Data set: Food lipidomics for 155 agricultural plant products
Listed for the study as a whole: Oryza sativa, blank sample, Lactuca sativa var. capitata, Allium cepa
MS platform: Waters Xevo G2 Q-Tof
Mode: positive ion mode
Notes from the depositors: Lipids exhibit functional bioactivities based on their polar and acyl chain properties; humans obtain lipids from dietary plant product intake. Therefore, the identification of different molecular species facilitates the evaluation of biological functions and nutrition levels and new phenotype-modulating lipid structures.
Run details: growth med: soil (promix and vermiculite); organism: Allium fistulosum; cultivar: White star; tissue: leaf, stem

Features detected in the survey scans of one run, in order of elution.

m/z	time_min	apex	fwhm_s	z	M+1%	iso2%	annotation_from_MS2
346.9944	0.31	3.2e3	5	-	-	-
337.0402	0.31	3.0e3	5	-	-	-
161.0101	0.31	2.8e3	7	-	-	-
133.0149	0.31	2.2e3	5	-	-	-
203.0569	0.31	2.1e3	6	-	-	-
501.0377	0.32	8.7e3	6	1	21	-
537.0192	0.32	3.9e3	3	-	-	-
499.0538	0.32	3.8e3	6	1	25	-
359.0247	0.32	3.8e3	5	-	-	-
497.0425	0.32	2.7e3	6	1	30	-
519.0407	0.32	2.7e3	7	-	-	-
505.0497	0.32	2.7e3	6	-	-	-
209.1534	0.32	2.2e3	7	-	-	-
215.0557	0.32	2.1e3	4	-	-	-
451.0029	0.32	2.0e3	5	-	-	-
429.0320	0.32	1.9e3	6	-	-	-
339.0564	0.32	1.8e3	5	-	-	-
251.0232	0.32	1.8e3	7	-	-	-
503.0497	0.32	1.2e4	6	-	-	-
131.0533	0.32	7.9e3	7	1	12	-
357.0299	0.32	7.8e3	6	-	-	-
314.1379	0.32	7.6e3	8	1	16	-
341.0367	0.32	4.1e3	4	-	-	-
202.1242	0.32	3.6e3	4	-	-	-
177.0451	0.32	1.9e3	4	-	-	-
267.0180	0.33	4.8e3	6	-	-	-
373.0103	0.33	3.3e3	6	-	-	-
344.1491	0.33	3.1e3	5	-	-	-
517.0333	0.33	2.7e3	5	-	-	-
163.0253	0.34	3.9e3	8	-	-	-
375.0226	0.34	3.2e3	4	-	-	-
297.0100	0.34	3.0e3	6	1	16	-
415.0532	0.35	2.8e3	7	-	-	-
209.0127	0.35	2.6e3	6	-	-	-
373.0150	0.35	2.5e3	5	-	-	-
113.0427	0.36	1.0e4	8	1	11	6
282.9950	0.36	6.8e3	7	1	26	-
129.0378	0.36	5.2e3	9	1	17	-
395.0287	0.36	2.6e3	6	1	15	-
299.0255	0.37	4.1e3	5	1	15	-
205.0722	0.37	2.0e3	7	-	-	-
192.9819	0.37	1.9e3	6	1	24	-
145.0149	0.37	6.4e3	8	-	-	-
323.0267	0.38	6.5e3	5	1	17	-
413.0425	0.38	2.7e3	1	-	-	-
174.9713	0.40	1.8e3	7	-	-	-
397.0441	0.40	3.8e3	7	-	-	-
165.0409	0.40	3.7e3	6	-	-	-
331.0879	0.41	1.8e3	3	-	-	-
285.0098	0.41	5.4e3	7	1	14	-
327.0392	0.42	2.6e3	3	-	-	-
235.0284	0.42	6.5e3	10	1	13	-
325.0403	0.43	8.5e3	8	-	-	-
147.0303	0.43	2.4e3	9	-	-	-
104.9839	0.43	2.1e3	8	-	-	-
316.9823	0.45	1.8e3	10	-	-	-
327.0433	0.45	1.7e3	2	-	-	-
194.9976	0.45	2.6e3	13	-	-	-
181.1225	0.49	1.9e3	8	-	-	-
193.1229	0.52	5.1e3	7	-	-	-
135.0811	0.52	5.1e3	8	1	12	-
197.0106	0.57	2.1e3	3	-	-	-
225.1964	0.62	2.0e3	8	-	-	-
268.1919	0.63	2.0e3	7	-	-	-
269.2009	0.64	6.4e3	7	1	27	-
165.0409	0.69	1.7e3	7	-	-	-
330.2637	0.72	1.8e3	8	-	-	-
149.0461	0.74	3.2e3	6	1	17	13
167.0568	0.75	1.8e3	7	-	-	-
267.1857	0.79	3.9e3	5	-	-	-
332.2790	0.80	4.9e3	9	-	-	-
314.2688	0.94	9.7e3	6	1	23	-
316.2836	1.07	6.4e4	9	1	24	3
314.2670	1.24	8.4e3	8	1	23	-
332.2785	1.24	2.7e3	7	-	-	-
209.0794	1.28	2.0e3	7	1	16	-
149.0224	1.30	1.7e4	7	1	10	-
518.3199	1.30	3.3e3	10	1	22	8
279.1574	1.31	5.1e3	6	1	15	-
205.0848	1.31	3.9e3	7	-	-	-
518.3246	1.31	2.6e3	6	-	-	-
415.3195	1.38	2.8e3	5	-	-	-
518.3259	1.39	1.9e3	3	-	-	-
319.3008	1.47	4.3e3	6	1	16	-
316.2836	1.47	3.4e3	8	1	24	-
318.2990	1.48	2.2e4	6	1	20	3
409.2739	1.48	2.5e3	6	-	-	-
520.3380	1.59	1.3e4	11	1	28	-	LPC 18:2, C26H50NO7P [M+H]+
298.2740	1.59	1.9e3	5	-	-	-
478.2916	1.62	6.5e3	4	-	-	-
302.3021	1.70	2.4e3	4	-	-	-
302.3047	1.70	2.8e3	3	-	-	-
504.3218	1.79	1.4e4	4	1	29	-
487.2942	1.79	6.8e3	4	-	-	-
545.3506	1.79	2.2e3	3	-	-	-
1012.8041	1.85	4.7e3	4	2	99	-
1350.7443	1.88	2.0e3	4	-	-	-
1013.8115	1.88	1.8e3	4	-	-	-
1013.0539	1.88	5.5e3	4	1	21	-
1013.5569	1.89	3.3e3	4	1	7	-
1012.5575	1.89	1.8e3	4	-	-	-
344.3140	1.89	3.1e3	3	1	19	-
496.3378	1.89	1.0e4	5	1	26	6
330.3010	1.90	2.2e3	2	-	-	-
522.3559	1.92	1.8e3	11	1	28	-
454.2921	1.93	2.1e3	4	-	-	-
393.2779	1.95	3.4e3	3	1	32	-
346.3304	1.96	2.4e3	6	-	-	-
353.2679	1.96	1.7e3	5	1	34	-
375.2676	1.97	2.4e3	3	1	36	-
619.4322	2.02	5.9e3	4	1	34	7
601.4203	2.02	2.1e3	4	-	-	-
618.4260	2.03	5.9e3	4	-	-	-
259.2044	2.07	2.4e3	3	-	-	-
324.2907	2.08	2.2e3	4	-	-	-
358.3291	2.11	1.7e3	3	1	20	-
566.3793	2.15	1.8e5	5	1	33	7
383.3139	2.15	4.4e3	4	1	18	-
600.4169	2.21	2.1e3	4	-	-	-
599.4084	2.25	2.8e3	7	-	-	-
617.4186	2.25	2.0e3	8	-	-	-
600.4086	2.26	2.1e3	4	-	-	-
355.2841	2.26	1.9e3	5	-	-	-
315.2520	2.28	4.3e4	4	1	19	-
1142.6642	2.28	4.3e3	4	3	107	-
241.1794	2.28	3.4e3	4	-	-	-
259.1928	2.28	3.2e3	4	-	-	-
301.2365	2.28	2.5e3	4	-	-	-
593.2766	2.31	2.8e3	3	-	-	-
772.4735	2.32	2.7e3	4	-	-	-
256.2632	2.35	5.6e3	2	1	19	-
702.4671	2.36	3.7e3	4	-	-	-
784.4749	2.41	2.8e3	3	1	32	-
638.4339	2.44	2.0e3	5	-	-	-
1136.9971	2.46	1.1e4	4	3	178	-
790.5128	2.46	1.8e3	5	-	-	-
748.4753	2.50	6.2e3	6	1	42	-
566.3964	2.51	6.2e3	9	-	-	-
601.4228	2.53	1.1e5	8	1	39	8	C40H57O4+
583.4134	2.53	3.4e4	8	1	42	10
565.4028	2.53	1.2e4	8	-	-	-
678.4701	2.53	3.8e3	8	1	41	-
600.4158	2.55	6.2e4	14	-	-	-
599.4107	2.55	5.2e3	8	-	-	-
181.1227	2.55	4.2e3	8	1	17	-
636.4233	2.57	5.6e3	7	-	-	-
828.5389	2.59	6.8e3	7	1	57	25
786.4906	2.61	1.3e4	7	1	43	-
617.4201	2.63	3.0e3	11	-	-	-
282.2211	2.65	1.7e4	4	1	22	-
601.4239	2.69	2.4e5	5	1	42	11	C40H57O4+
491.3544	2.69	2.3e3	4	1	44	-
804.5377	2.75	7.4e3	6	1	52	-
762.4907	2.78	3.6e4	4	1	49	15
284.2948	2.78	1.5e4	4	1	16	-
311.2356	2.84	5.0e3	4	1	17	-
228.1965	2.84	1.8e3	5	-	-	-
584.4127	2.87	5.8e3	7	-	-	-
1066.2253	2.92	5.7e3	3	3	158	-
611.4647	2.93	4.8e3	5	1	41	-
808.5513	2.93	3.5e3	4	1	44	20
824.5475	2.94	5.4e3	4	1	35	-
806.5395	2.94	4.5e3	5	1	48	-
773.5161	2.94	4.1e3	5	1	47	-
789.5107	2.94	2.8e3	4	-	-	-
813.5135	2.95	3.6e3	5	1	63	-
776.5097	2.95	2.7e3	5	-	-	-
627.4569	2.95	2.3e3	3	1	48	-
811.4942	2.96	1.9e3	6	-	-	-
790.5201	2.97	1.8e3	4	-	-	-
602.4253	3.04	1.9e4	7	1	26	4
567.4144	3.04	3.9e3	9	-	-	-
585.4275	3.06	2.4e4	5	1	40	7
584.4206	3.06	1.3e4	8	-	-	-
391.2833	3.11	7.1e4	5	1	26	5
149.0235	3.11	2.2e4	5	1	8	-
167.0344	3.11	1.1e4	5	1	5	-
279.1585	3.11	1.0e4	5	-	-	-
209.0793	3.11	3.3e3	5	-	-	-
798.5707	3.11	3.1e3	8	1	46	40
790.5176	3.14	3.2e3	5	1	45	-
395.3664	3.16	1.6e4	3	1	34	-
592.4562	3.16	1.3e4	3	1	34	5
371.3137	3.16	5.3e3	5	1	23	-
808.5548	3.17	1.2e4	7	1	54	19
856.5223	3.20	1.4e5	5	1	50	19
796.5450	3.20	2.7e3	7	1	39	-
788.5428	3.21	1.0e4	4	1	54	20
770.5305	3.21	3.1e3	5	1	45	-
826.5982	3.21	1.9e3	5	1	52	-
784.5454	3.22	8.0e3	5	1	46	-
487.3410	3.23	2.6e3	3	-	-	-
732.4803	3.24	4.5e3	4	1	48	-
543.4396	3.24	4.4e3	3	1	37	-
383.3663	3.25	6.4e3	3	1	28	5
782.4984	3.25	2.1e3	5	-	-	-
580.4559	3.26	3.1e3	3	1	41	-
312.3248	3.26	3.0e3	3	-	-	-
601.4137	3.26	2.7e3	5	-	-	-
738.5069	3.30	7.3e3	3	1	52	15
